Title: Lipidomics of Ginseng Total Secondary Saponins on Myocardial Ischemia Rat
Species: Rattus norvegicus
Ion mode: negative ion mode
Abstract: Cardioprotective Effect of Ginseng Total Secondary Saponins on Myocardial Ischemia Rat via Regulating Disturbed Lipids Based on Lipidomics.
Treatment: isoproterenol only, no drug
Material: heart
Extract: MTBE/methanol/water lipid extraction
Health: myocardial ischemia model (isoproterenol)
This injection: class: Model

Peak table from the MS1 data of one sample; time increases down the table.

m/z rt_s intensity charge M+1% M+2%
627.408 1018 1.2e3 - - -
864.488 1022 1.6e3 - - -
831.597 1026 1.8e3 - - -
767.543 1026 1.4e3 - - -
790.541 1027 1.5e3 - - -
725.510 1035 1.6e3 - - -
836.565 1039 1.1e3 - - -
802.563 1043 1.4e3 - - -
966.663 1049 2.0e3 - - -
806.413 1051 1.8e3 - - -
677.497 1055 1.9e3 - - -
828.570 1057 2.3e3 - - -
742.500 1059 1.8e3 - - -
918.496 1060 2.7e3 - - -
855.583 1062 1.8e3 - - -
600.391 1066 1.7e3 - - -
830.593 1070 1.3e3 - - -
905.578 1070 1.2e3 - - -
766.540 1083 1.7e3 - - -
829.559 1090 3.7e3 - - -
855.584 1091 1.4e3 - - -
905.579 1092 2.1e3 - - -
600.391 1095 1.5e3 - - -
716.475 1100 4.6e3 - - -
725.509 1106 1.9e3 - - -
600.390 1106 1.7e3 - - -
677.497 1108 2.0e3 - - -
413.279 1111 1.0e3 - - -
940.647 1113 2.3e3 - - -
966.663 1119 2.8e3 - - -
806.414 1121 2.4e3 - - -
762.513 1125 1.9e3 - - -
837.480 1126 1.2e3 - - -
905.579 1127 1.5e3 - - -
849.565 1134 1.9e3 - - -
737.485 1135 9.7e2 - - -
855.583 1142 2.4e3 - - -
904.576 1149 3.6e3 - - -
836.565 1149 1.0e3 - - -
940.648 1150 2.8e3 - - -
